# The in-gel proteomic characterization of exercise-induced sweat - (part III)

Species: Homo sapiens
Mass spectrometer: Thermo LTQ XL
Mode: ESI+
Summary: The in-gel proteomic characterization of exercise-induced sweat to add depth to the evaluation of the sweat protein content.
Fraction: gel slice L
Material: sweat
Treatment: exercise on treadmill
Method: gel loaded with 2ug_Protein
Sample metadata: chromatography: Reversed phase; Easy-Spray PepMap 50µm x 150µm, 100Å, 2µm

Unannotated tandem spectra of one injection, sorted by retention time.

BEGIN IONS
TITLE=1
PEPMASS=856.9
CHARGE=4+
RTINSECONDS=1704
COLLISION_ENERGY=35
787.8 100
874.7 22
1050.0 16
927.4 14
950.8 11
974.7 10
513.4 9
898.4 9
879.1 8
783.3 8
805.4 8
787.1 7
926.7 7
971.8 4
647.4 4
897.8 4
838.4 3
1055.3 3
839.5 3
1054.6 3
789.2 3
514.5 3
END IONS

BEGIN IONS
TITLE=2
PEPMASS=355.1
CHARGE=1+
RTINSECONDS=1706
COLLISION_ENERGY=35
267.0 100
284.9 19
337.1 8
339.1 5
338.1 3
345.9 3
336.4 2
END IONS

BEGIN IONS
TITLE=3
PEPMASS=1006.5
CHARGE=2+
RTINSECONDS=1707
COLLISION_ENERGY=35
985.2 100
985.8 80
1514.8 18
976.3 18
521.4 13
1515.9 11
988.9 9
758.1 9
876.7 7
799.5 7
989.6 6
1314.7 6
1474.7 5
885.4 5
927.7 5
1056.7 4
1427.8 4
1185.8 4
636.5 3
1448.8 3
1491.7 3
455.3 2
END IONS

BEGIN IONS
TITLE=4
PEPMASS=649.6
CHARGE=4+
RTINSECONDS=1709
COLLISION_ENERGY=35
790.8 100
790.1 40
632.2 15
631.4 13
593.2 10
784.7 7
1072.4 5
628.7 4
640.6 4
634.3 3
613.6 3
599.9 3
627.4 3
536.1 3
625.4 2
850.5 2
585.5 2
611.2 2
END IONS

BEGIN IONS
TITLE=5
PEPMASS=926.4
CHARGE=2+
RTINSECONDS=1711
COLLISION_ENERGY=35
908.7 100
907.9 60
447.4 31
870.1 30
903.6 26
912.5 26
861.1 24
809.6 21
890.0 16
874.3 15
775.5 15
811.7 15
812.5 14
1387.7 14
513.4 13
804.2 13
881.7 13
899.9 12
965.5 12
1235.6 12
1107.8 11
631.5 10
END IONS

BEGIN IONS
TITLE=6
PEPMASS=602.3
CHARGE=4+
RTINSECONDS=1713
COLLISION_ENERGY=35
584.2 100
586.9 70
585.4 48
735.6 37
692.9 34
511.1 31
729.8 25
593.7 19
592.7 16
556.1 15
590.9 15
565.9 13
542.0 12
504.2 11
488.2 10
543.1 10
416.2 9
582.0 8
577.5 8
567.6 7
473.4 7
468.3 7
END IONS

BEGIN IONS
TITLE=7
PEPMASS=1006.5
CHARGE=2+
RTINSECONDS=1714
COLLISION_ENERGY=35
985.2 100
1514.9 19
988.6 15
987.7 11
976.3 9
521.5 9
876.7 7
885.1 5
1474.7 5
799.7 5
927.5 5
757.9 5
863.9 4
1056.6 4
975.5 4
970.4 4
989.4 4
1270.4 3
1185.7 3
924.8 3
636.4 3
933.5 3
END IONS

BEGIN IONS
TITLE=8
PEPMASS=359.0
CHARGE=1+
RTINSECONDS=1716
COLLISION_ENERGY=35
341.1 100
229.0 41
340.2 37
201.2 24
270.1 16
269.1 12
245.1 11
268.1 11
330.0 10
271.1 8
342.1 7
230.0 6
331.1 6
327.1 6
315.1 5
298.1 5
299.0 5
350.2 5
323.2 5
312.9 4
339.5 4
314.1 4
END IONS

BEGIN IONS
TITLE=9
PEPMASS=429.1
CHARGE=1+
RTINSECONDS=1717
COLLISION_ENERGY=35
341.1 100
410.2 20
411.1 17
358.6 11
318.9 8
329.1 7
419.7 5
357.5 4
400.3 4
412.0 3
368.1 2
392.1 2
409.1 2
383.2 2
342.7 2
END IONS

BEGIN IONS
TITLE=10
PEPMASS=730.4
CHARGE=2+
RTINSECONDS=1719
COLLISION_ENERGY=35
876.5 100
1161.7 84
645.6 79
975.6 66
1046.6 62
584.4 50
632.5 43
674.1 31
713.4 30
828.5 30
1256.7 29
1070.6 26
747.5 25
414.3 23
390.3 23
485.4 21
1162.8 20
877.6 17
976.7 13
858.5 13
712.5 12
396.2 12
END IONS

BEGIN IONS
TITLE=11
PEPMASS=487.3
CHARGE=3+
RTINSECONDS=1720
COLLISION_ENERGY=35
519.4 100
747.4 61
414.8 54
584.3 53
278.8 52
390.3 51
674.1 39
471.5 39
457.3 30
632.5 27
397.3 24
713.5 23
876.6 22
357.3 22
828.5 21
469.2 16
468.3 15
292.7 14
204.1 13
520.3 12
343.4 12
535.9 12
END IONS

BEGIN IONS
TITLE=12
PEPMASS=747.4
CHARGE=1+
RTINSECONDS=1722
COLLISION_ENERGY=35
632.5 100
390.3 78
729.5 68
730.5 61
526.2 56
427.2 52
519.3 24
498.3 19
728.7 18
445.2 18
303.3 18
711.4 16
397.3 16
583.3 15
412.3 14
501.4 14
229.1 12
358.2 11
544.3 11
508.4 9
601.3 9
413.2 8
END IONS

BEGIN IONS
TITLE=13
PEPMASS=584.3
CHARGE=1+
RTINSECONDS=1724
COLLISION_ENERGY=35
566.4 100
414.5 44
396.3 27
469.6 22
567.5 21
556.3 18
495.4 16
286.1 15
471.4 13
549.4 12
413.8 12
299.3 10
565.5 9
398.4 9
539.5 9
456.2 8
485.3 7
244.2 7
564.1 7
281.3 7
469.0 7
537.8 6
END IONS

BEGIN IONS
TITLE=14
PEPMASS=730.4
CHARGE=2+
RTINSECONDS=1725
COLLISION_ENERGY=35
876.5 100
1161.6 77
645.6 71
1046.6 66
975.6 61
584.4 46
632.4 39
713.3 34
1256.8 30
828.5 29
1070.6 28
414.3 27
673.9 26
747.5 24
390.3 22
721.5 20
877.7 19
485.3 17
712.5 16
519.4 13
396.3 13
976.7 12
END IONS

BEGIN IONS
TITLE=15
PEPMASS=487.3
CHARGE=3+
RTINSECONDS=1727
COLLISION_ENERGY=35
519.4 100
747.5 62
584.4 51
278.7 47
390.3 47
414.9 46
471.4 40
674.1 38
397.3 37
457.5 34
468.4 30
357.4 27
828.5 27
632.4 24
876.5 23
469.3 23
713.4 22
645.7 14
204.2 14
343.3 14
371.5 13
292.7 12
END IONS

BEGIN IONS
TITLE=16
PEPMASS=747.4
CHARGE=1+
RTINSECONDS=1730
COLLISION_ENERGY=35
729.4 100
632.6 96
730.4 64
390.2 64
427.2 56
526.3 51
728.7 33
711.2 25
519.4 20
303.2 18
445.3 17
512.1 16
498.3 16
501.4 15
243.1 15
397.3 14
631.9 14
544.4 12
395.0 11
583.4 11
283.0 10
697.9 10
END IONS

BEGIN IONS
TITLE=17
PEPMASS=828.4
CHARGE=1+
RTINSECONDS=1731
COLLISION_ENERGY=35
810.4 100
792.5 31
713.7 24
658.4 21
809.6 20
782.2 16
600.5 15
806.3 15
584.3 15
640.4 13
414.3 12
711.4 11
642.4 10
811.3 10
543.4 10
800.6 10
721.5 9
774.4 9
622.2 8
796.9 8
730.2 8
525.4 8
END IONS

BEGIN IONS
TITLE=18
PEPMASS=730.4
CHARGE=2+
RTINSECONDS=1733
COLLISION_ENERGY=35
876.5 100
1161.6 81
975.6 68
645.6 67
584.4 60
1046.6 59
632.5 47
713.4 44
1256.8 36
712.4 32
674.1 31
414.3 28
828.6 28
1070.7 26
747.5 25
390.3 24
721.5 18
485.5 16
858.5 15
396.3 13
519.3 12
941.6 12
END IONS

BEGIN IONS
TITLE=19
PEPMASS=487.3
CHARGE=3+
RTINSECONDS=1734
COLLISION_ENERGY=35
519.4 100
747.5 64
468.7 60
471.4 55
390.3 54
415.0 53
584.4 51
674.0 44
278.7 41
397.3 40
632.5 36
469.6 34
713.5 28
457.3 27
828.5 27
357.3 24
876.6 22
371.4 18
204.2 17
292.7 16
343.3 15
316.6 15
END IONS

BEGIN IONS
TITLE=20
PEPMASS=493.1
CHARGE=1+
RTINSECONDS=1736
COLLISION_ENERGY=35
475.0 100
474.1 65
476.1 34
431.8 22
403.0 21
483.6 20
404.1 20
402.1 18
447.1 17
446.2 16
472.0 15
369.1 13
395.1 12
258.1 11
390.3 11
457.3 10
473.0 10
456.6 10
433.1 10
450.1 9
482.4 8
250.2 8
END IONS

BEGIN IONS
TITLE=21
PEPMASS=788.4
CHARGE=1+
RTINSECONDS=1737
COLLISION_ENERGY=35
771.4 100
770.4 90
513.4 46
415.3 44
258.1 41
428.2 37
514.4 37
357.1 35
344.3 34
769.4 26
614.4 26
753.6 20
569.4 19
586.4 17
327.2 14
737.0 13
515.5 12
531.5 11
498.4 11
399.3 11
509.0 11
299.3 10
END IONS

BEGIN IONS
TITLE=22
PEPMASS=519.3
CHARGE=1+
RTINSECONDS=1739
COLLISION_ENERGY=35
501.4 100
500.7 32
483.3 12
390.3 9
204.2 8
303.2 7
186.2 6
502.2 5
490.2 5
472.9 5
509.5 4
498.9 4
419.2 4
474.0 3
405.2 3
491.3 2
355.2 2
372.4 2
425.1 2
373.3 2
END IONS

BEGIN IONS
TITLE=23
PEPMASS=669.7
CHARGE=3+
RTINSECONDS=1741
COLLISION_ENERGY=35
745.6 100
795.1 37
710.0 23
659.6 13
647.2 11
868.7 11
926.1 11
660.6 10
651.2 9
488.0 8
736.6 8
602.1 7
518.3 7
954.9 7
652.1 7
391.2 6
589.3 4
419.3 4
490.4 4
650.6 4
434.1 4
633.2 3
END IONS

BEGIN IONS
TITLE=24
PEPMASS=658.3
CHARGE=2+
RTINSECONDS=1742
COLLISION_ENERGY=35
1017.6 100
888.6 79
640.3 63
1130.7 49
638.4 44
299.2 35
639.5 34
801.5 33
640.9 29
648.8 25
758.6 24
537.4 22
1002.6 21
622.4 18
602.5 17
428.3 17
888.0 17
1101.7 15
791.3 13
649.5 13
612.3 13
556.8 12
END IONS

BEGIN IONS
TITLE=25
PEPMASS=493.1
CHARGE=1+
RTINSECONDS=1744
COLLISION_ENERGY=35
475.2 100
474.2 88
403.1 27
404.0 27
476.1 22
432.2 20
462.5 20
483.7 19
405.2 18
483.0 18
369.1 15
447.2 15
473.2 14
258.0 14
399.0 13
450.1 13
317.0 12
456.3 12
446.2 11
402.2 11
433.1 10
421.7 10
END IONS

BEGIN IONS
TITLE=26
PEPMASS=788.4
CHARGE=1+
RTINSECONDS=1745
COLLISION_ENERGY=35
770.6 100
769.8 98
513.4 75
771.6 60
514.4 40
428.4 29
415.3 26
258.2 26
553.0 25
614.4 23
344.2 23
509.4 21
752.1 21
327.2 20
357.2 18
715.2 17
569.4 16
753.5 15
741.9 14
298.3 14
743.3 13
737.3 13
END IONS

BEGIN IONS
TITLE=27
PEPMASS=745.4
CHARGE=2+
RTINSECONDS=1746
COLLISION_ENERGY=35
602.1 100
487.8 89
727.7 64
726.8 49
660.6 30
488.5 28
736.6 22
714.7 17
699.4 15
706.2 13
708.9 12
465.9 12
723.4 12
725.0 11
724.1 11
593.2 11
698.7 10
659.8 10
735.8 10
684.7 10
580.2 9
700.7 9
END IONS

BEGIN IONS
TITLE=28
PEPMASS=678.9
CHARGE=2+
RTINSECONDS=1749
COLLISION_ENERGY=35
858.6 100
1028.6 74
929.7 66
1127.8 52
661.5 39
660.2 36
499.4 30
230.0 24
669.2 23
329.2 20
1210.7 17
564.2 17
428.3 16
481.4 12
911.7 12
657.5 12
929.1 12
614.1 11
632.1 11
840.5 10
1097.5 10
700.5 10
END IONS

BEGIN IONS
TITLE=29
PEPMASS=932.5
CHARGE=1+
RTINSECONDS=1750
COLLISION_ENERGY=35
729.5 100
390.2 96
913.8 87
914.7 84
711.5 75
525.3 64
543.4 60
503.4 55
675.4 47
612.4 41
412.0 40
574.4 36
786.7 34
394.3 31
684.2 28
594.5 26
426.1 26
553.3 25
768.8 24
879.4 23
696.8 21
507.5 19
END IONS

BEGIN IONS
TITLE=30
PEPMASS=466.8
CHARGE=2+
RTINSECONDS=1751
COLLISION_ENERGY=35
448.1 100
449.1 66
450.1 39
458.0 35
774.7 34
446.2 33
675.5 29
232.1 26
407.1 25
447.4 23
406.1 19
420.1 18
457.1 14
424.0 12
390.3 11
412.2 11
574.3 10
405.0 10
431.0 10
451.6 10
213.0 10
368.2 9
END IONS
